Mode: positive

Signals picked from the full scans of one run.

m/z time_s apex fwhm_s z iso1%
487.378 1033 8.2e1 4 - -
547.513 1033 6.1e1 8 - -
506.469 1033 6.0e1 3 - -
401.952 1033 4.6e1 2 - -
438.405 1033 4.0e1 4 - -
470.478 1033 3.0e1 6 - -
670.631 1034 9.7e1 6 - -
697.637 1034 6.5e1 7 - -
654.578 1034 5.7e1 4 - -
476.428 1034 2.5e1 6 - -
705.682 1034 6.9e1 4 - -
469.940 1034 6.1e1 6 - -
542.570 1034 4.3e1 4 - -
464.423 1034 3.5e1 4 - -
727.655 1035 4.5e1 3 - -
627.580 1035 8.8e1 4 - -
544.492 1035 6.2e1 11 - -
723.669 1035 4.8e1 3 - -
478.443 1035 4.7e1 5 - -
768.717 1035 3.5e1 4 - -
498.907 1036 8.2e1 10 - -
655.599 1036 7.0e1 4 - -
484.492 1036 6.7e1 5 - -
906.841 1036 4.7e1 5 - -
747.743 1036 3.6e1 12 - -
816.773 1036 2.0e1 3 - -
549.520 1036 8.3e1 10 - -
599.555 1036 7.6e1 5 - -
764.834 1036 2.8e1 4 - -
573.520 1037 7.8e1 10 - -
523.504 1037 6.1e1 4 - -
499.494 1037 3.6e1 5 - -
689.677 1037 9.2e1 7 - -
732.728 1037 7.9e1 5 - -
535.498 1037 7.3e1 6 - -
528.565 1037 5.5e1 3 - -
570.484 1037 4.7e1 3 - -
146.989 1037 4.1e1 10 - -
605.910 1037 3.6e1 9 - -
505.461 1037 3.2e1 5 - -
625.631 1038 9.6e1 4 - -
734.793 1038 8.0e1 4 - -
535.508 1038 7.2e1 8 - -
708.755 1038 5.4e1 6 - -
738.720 1038 5.2e1 3 - -
520.494 1038 8.5e1 15 - -
514.514 1038 6.1e1 4 - -
716.714 1039 9.6e1 11 - -
597.617 1039 9.2e1 3 - -
487.379 1039 8.7e1 8 - -
703.687 1039 7.5e1 5 - -
537.389 1039 6.1e1 5 - -
355.289 1039 5.6e1 6 - -
341.267 1039 2.7e1 5 - -
265.972 1039 9.5e1 6 - -
566.899 1039 9.1e1 4 - -
974.807 1039 3.9e1 6 - -
452.428 1039 3.3e1 5 - -
186.159 1039 2.3e1 6 - -
689.664 1040 9.4e1 4 - -
511.507 1040 4.7e1 4 - -
406.332 1040 4.6e1 6 - -
664.457 1040 2.2e1 5 - -
641.590 1040 8.1e1 4 - -
599.535 1040 6.6e1 4 - -
500.515 1040 4.5e1 3 - -
505.452 1040 3.3e1 4 - -
629.584 1041 8.7e1 4 - -
710.689 1041 6.5e1 3 - -
687.657 1041 9.6e1 8 - -
498.912 1041 8.1e1 4 - -
762.763 1041 4.8e1 5 - -
470.479 1041 3.6e1 5 - -
702.876 1042 9.0e1 6 - -
546.507 1043 8.8e1 24 - -
496.493 1043 8.2e1 9 - -
756.721 1043 5.1e1 6 - -
518.478 1043 6.7e1 3 - -
494.476 1043 6.4e1 4 - -
587.534 1043 6.4e1 4 - -
722.742 1043 5.9e1 3 - -
537.924 1043 3.9e1 5 - -
530.848 1043 2.7e1 5 - -
583.598 1044 7.3e1 5 - -
685.650 1044 6.8e1 5 - -
480.458 1044 5.6e1 12 - -
504.460 1044 4.7e1 3 - -
673.900 1044 4.4e1 6 - -
600.546 1044 9.6e1 5 - -
625.642 1044 8.5e1 6 - -
669.609 1044 7.2e1 11 - -
569.593 1045 7.6e1 13 - -
492.463 1045 4.5e1 3 - -
466.446 1045 4.4e1 5 - -
529.454 1045 3.0e1 6 - -
115.090 1045 9.3e1 11 - -
683.630 1045 7.8e1 4 - -
523.507 1045 6.8e1 4 - -
468.463 1045 5.3e1 8 - -
870.800 1045 4.1e1 4 - -
738.694 1045 4.0e1 3 - -
639.639 1046 9.1e1 7 - -
498.905 1046 8.4e1 4 - -
573.520 1046 7.2e1 5 - -
514.532 1046 6.1e1 5 - -
401.951 1046 3.8e1 11 - -
565.555 1047 9.7e1 4 - -
598.579 1047 9.4e1 4 - -
544.487 1047 5.3e1 3 - -
653.652 1047 9.7e1 7 - -
510.510 1047 9.6e1 18 - -
687.640 1047 9.3e1 5 - -
627.586 1047 8.0e1 4 - -
748.728 1047 3.8e1 5 - -
809.861 1047 2.9e1 4 - -
716.712 1048 8.6e1 4 - -
716.701 1048 9.5e1 4 - -
144.990 1048 8.2e1 12 - -
532.491 1048 6.9e1 6 - -
521.489 1048 6.1e1 3 - -
670.641 1049 9.5e1 10 - -
508.494 1049 8.5e1 15 - -
573.509 1049 8.0e1 11 - -
561.512 1049 6.7e1 3 - -
697.641 1049 6.8e1 5 - -
906.849 1049 5.2e1 4 - -
545.486 1049 5.1e1 7 - -
718.703 1050 9.1e1 5 - -
498.511 1050 7.4e1 9 - -
742.717 1050 4.9e1 9 - -
505.446 1050 4.7e1 2 - -
786.767 1050 3.8e1 3 - -
103.957 1050 2.4e1 4 - -
304.982 1050 2.1e1 6 - -
539.529 1050 9.1e1 7 - -
732.723 1050 7.0e1 6 - -
762.757 1050 6.4e1 4 - -
712.675 1050 6.4e1 6 - -
533.485 1051 6.4e1 10 - -
147.940 1051 2.7e1 13 - -
764.565 1051 2.6e1 4 - -
706.696 1051 9.7e1 4 - -
627.574 1051 9.4e1 4 - -
693.681 1051 9.2e1 5 - -
541.551 1051 6.0e1 3 - -
480.464 1051 4.9e1 12 - -
519.467 1051 4.5e1 6 - -
537.524 1052 8.0e1 6 - -
535.503 1052 7.0e1 11 - -
728.684 1052 4.2e1 4 - -
490.430 1052 3.2e1 5 - -
1181.742 1052 1.5e1 6 - -
553.546 1052 9.2e1 5 - -
691.680 1052 8.8e1 4 - -
542.553 1052 5.8e1 3 - -
493.449 1052 4.3e1 8 - -
741.690 1052 3.3e1 6 - -
115.091 1053 9.3e1 3 - -
689.663 1053 8.9e1 4 - -
615.555 1053 8.5e1 5 - -
516.463 1053 5.2e1 5 - -
575.532 1053 9.7e1 8 - -
629.591 1053 8.7e1 8 - -
615.571 1053 7.9e1 5 - -
732.748 1053 6.1e1 5 - -
589.545 1054 8.5e1 4 - -
657.609 1054 8.1e1 7 - -
572.526 1054 8.0e1 14 - -
750.790 1054 4.1e1 5 - -
466.443 1054 3.7e1 4 - -
722.723 1054 5.6e1 4 - -
465.409 1054 3.0e1 4 - -
473.356 1054 2.4e1 3 - -
705.681 1055 6.8e1 6 - -
546.503 1055 6.2e1 3 - -
146.989 1055 6.2e1 3 - -
558.517 1055 6.2e1 6 - -
555.570 1055 6.1e1 5 - -
743.688 1055 3.5e1 4 - -
669.594 1055 4.9e1 3 - -
717.677 1055 4.7e1 4 - -
186.158 1055 4.2e1 5 - -
443.336 1055 3.5e1 4 - -
507.483 1055 3.4e1 2 - -
563.547 1056 8.4e1 6 - -
533.482 1056 5.4e1 5 - -
870.782 1056 5.7e1 6 - -
685.456 1057 6.0e1 6 - -
802.812 1057 7.4e1 4 - -
484.489 1057 3.3e1 2 - -
537.917 1058 5.4e1 7 - -
1142.770 1058 4.0e1 7 - -
559.496 1058 5.7e1 5 - -
605.903 1058 4.8e1 6 - -
227.963 1058 3.1e1 4 - -
447.919 1058 2.5e1 5 - -
532.484 1059 6.4e1 5 - -
1006.779 1059 5.0e1 3 - -
242.933 1059 3.2e1 3 - -
294.942 1059 2.7e1 4 - -
741.883 1059 7.7e1 6 - -
722.708 1059 7.6e1 6 - -
586.543 1059 7.0e1 5 - -
583.460 1059 2.6e1 7 - -
668.657 1060 7.8e1 5 - -
744.737 1060 6.2e1 4 - -
877.858 1060 5.4e1 2 - -
654.568 1060 3.9e1 5 - -
700.662 1060 8.1e1 2 - -
1314.744 1060 6.5e1 5 - -
945.853 1060 6.1e1 7 - -
907.828 1060 4.0e1 5 - -
670.639 1061 8.9e1 6 - -
687.659 1061 7.6e1 5 - -
469.931 1061 6.6e1 11 - -
512.529 1061 6.1e1 5 - -
696.645 1061 6.1e1 4 - -
478.440 1061 3.0e1 6 - -
537.533 1061 6.0e1 4 - -
870.803 1061 4.6e1 5 - -
754.732 1061 4.4e1 2 - -
446.885 1061 2.6e1 3 - -
527.492 1061 2.6e1 4 - -
589.552 1062 9.2e1 9 - -
809.870 1062 7.3e1 6 - -
413.284 1062 5.1e1 5 - -
542.566 1062 5.0e1 5 - -
671.621 1062 8.3e1 6 - -
684.650 1062 7.7e1 5 - -
555.575 1062 5.4e1 7 - -
535.501 1063 6.6e1 6 - -
728.687 1063 6.1e1 6 - -
519.473 1063 4.3e1 3 - -
783.731 1063 2.3e1 5 - -
687.648 1063 9.1e1 5 - -
704.701 1063 8.9e1 5 - -
716.703 1064 9.1e1 9 - -
685.635 1064 8.9e1 11 - -
549.520 1064 8.6e1 6 - -
569.583 1064 7.6e1 6 - -
508.485 1064 7.5e1 5 - -
572.520 1064 7.0e1 5 - -
103.958 1064 4.1e1 7 - -
755.713 1064 2.9e1 5 - -
469.940 1064 7.2e1 4 - -
714.704 1064 7.1e1 3 - -
713.664 1064 7.0e1 5 - -
573.516 1064 6.5e1 8 - -
697.642 1064 6.4e1 5 - -
506.480 1064 5.9e1 4 - -
612.535 1064 5.3e1 3 - -
484.483 1064 5.1e1 3 - -
1081.840 1064 3.7e1 4 - -
640.612 1065 9.4e1 5 - -
522.502 1065 9.0e1 3 - -
546.502 1065 6.6e1 3 - -
533.492 1065 6.4e1 5 - -
496.490 1065 5.6e1 5 - -
401.949 1065 5.1e1 5 - -
466.440 1065 3.7e1 5 - -
587.520 1066 8.0e1 6 - -
641.589 1066 7.3e1 6 - -
692.693 1066 8.7e1 4 - -
559.507 1066 6.8e1 2 - -
762.753 1066 6.1e1 4 - -
563.540 1067 9.3e1 3 - -
670.624 1067 8.8e1 5 - -
689.668 1067 8.5e1 3 - -
699.658 1067 8.1e1 4 - -
744.744 1067 6.5e1 4 - -
547.505 1067 6.0e1 8 - -
115.090 1067 7.9e1 3 - -
714.685 1067 7.1e1 3 - -
665.682 1068 9.2e1 3 - -
539.207 1069 5.3e1 2 - -
117.960 1070 4.9e1 3 - -
126.974 1070 7.1e1 4 - -
224.994 1071 2.6e1 4 - -
110.521 1071 6.0e1 10 - -
158.011 1071 1.5e1 5 - -
147.976 1072 7.4e1 4 - -
497.695 1072 9.1e0 5 - -
133.932 1074 9.7e1 4 - -
108.960 1074 1.8e1 3 - -
284.843 1074 5.9e1 3 - -
174.964 1075 6.2e1 6 - -
144.990 1075 5.6e1 12 - -
146.983 1075 3.1e1 3 - -
259.899 1075 7.3e1 6 - -
112.965 1075 6.4e1 4 - -
156.975 1075 6.0e1 5 - -
140.958 1075 3.0e1 3 - -
127.970 1075 2.5e1 5 - -
109.021 1076 2.6e1 7 - -
149.959 1076 6.9e1 8 - -
142.971 1077 9.5e1 5 - -
122.963 1077 1.1e1 7 - -
421.798 1078 1.7e1 6 - -
126.970 1078 3.6e1 4 - -
572.680 1078 2.1e1 3 - -
311.861 1078 1.8e1 5 - -
173.964 1078 1.7e1 5 - -
322.354 1078 1.6e1 4 - -
508.731 1078 1.3e1 5 - -
114.971 1079 8.3e1 12 - -
210.931 1079 4.9e1 6 - -
112.020 1079 3.9e1 4 - -
263.866 1079 3.1e1 4 - -
153.000 1079 2.6e1 4 - -
134.479 1079 2.5e1 4 - -
603.611 1079 1.5e1 6 - -
414.755 1080 7.7e1 4 - -
338.849 1081 6.6e1 18 - -
528.704 1081 1.2e1 3 - -
681.598 1081 1.1e1 2 - -
510.705 1082 1.1e1 7 - -
305.884 1082 6.1e1 7 - -
165.454 1082 6.0e1 6 - -
115.973 1082 5.3e1 16 - -
318.804 1082 2.3e1 5 - -
361.798 1082 1.6e1 2 - -
111.517 1082 1.1e1 6 - -
385.835 1083 6.0e1 3 - -
100.509 1083 2.0e1 7 - -
103.961 1083 1.5e1 4 - -
173.957 1083 1.5e1 6 - -
100.013 1083 9.1e0 11 - -
111.023 1084 8.2e1 8 - -
256.893 1084 2.5e1 6 - -
134.476 1084 1.8e1 5 - -
605.629 1084 8.1e0 4 - -
414.757 1084 5.1e1 5 - -
408.790 1084 4.8e1 10 - -
410.773 1084 3.1e1 4 - -
131.979 1084 2.4e1 4 - -
306.875 1084 1.9e1 5 - -
133.968 1084 1.3e1 5 - -
143.968 1085 4.8e1 6 - -
142.970 1085 8.7e1 6 - -
210.927 1085 2.7e1 6 - -
131.930 1085 2.6e1 4 - -
335.864 1085 1.7e1 3 - -
578.678 1085 1.0e1 3 - -
607.644 1086 1.4e1 4 - -
337.860 1086 8.5e0 4 - -
256.888 1087 1.7e1 4 - -
312.855 1087 1.2e1 4 - -
134.479 1087 1.4e1 3 - -
431.771 1087 8.1e0 6 - -
381.817 1087 7.1e0 5 - -
509.738 1088 1.4e1 4 - -
241.879 1088 1.7e1 4 - -
363.801 1089 4.2e1 6 - -
279.878 1089 5.1e0 3 - -
137.984 1090 9.1e0 4 - -
103.961 1090 1.2e1 7 - -
166.451 1090 6.1e0 5 - -
609.687 1090 5.6e0 5 - -
131.985 1091 1.3e1 4 - -
112.960 1091 3.2e1 7 - -
117.936 1091 1.7e1 4 - -
475.793 1091 7.1e0 6 - -
155.983 1092 1.0e1 6 - -
136.462 1093 6.1e0 4 - -
427.772 1093 6.1e0 4 - -
211.943 1094 1.2e1 6 - -
115.969 1094 2.9e1 4 - -
107.964 1095 6.1e0 3 - -
116.958 1096 4.1e0 5 - -
193.928 1096 7.0e1 10 - -
153.962 1096 1.1e1 4 - -
244.894 1097 9.1e0 4 - -
257.889 1099 5.1e0 5 - -
109.959 1099 4.1e0 4 - -
258.889 1099 7.2e1 5 - -
416.777 1099 1.4e1 3 - -
108.961 1099 3.0e0 5 - -
128.954 1100 6.9e1 12 - -
386.845 1100 9.1e0 4 - -
453.767 1101 7.1e0 3 - -
139.976 1101 3.9e1 5 - -
111.026 1101 1.9e1 5 - -
100.936 1101 9.1e0 5 - -
176.975 1101 7.1e0 5 - -
172.966 1101 4.1e0 4 - -
149.953 1102 1.4e1 6 - -
140.959 1103 1.2e1 4 - -
100.509 1103 1.0e1 7 - -
137.959 1103 5.1e0 5 - -
137.972 1103 1.4e1 5 - -
159.975 1104 4.3e1 8 - -
114.077 1104 1.3e1 2 - -
171.151 1104 3.0e0 4 - -
108.963 1105 8.1e0 7 - -
217.861 1105 8.1e0 3 - -
100.929 1106 1.1e1 4 - -
143.966 1106 3.3e1 5 - -
114.970 1106 2.8e1 5 - -
388.787 1106 2.0e0 3 - -
115.969 1107 1.7e1 6 - -
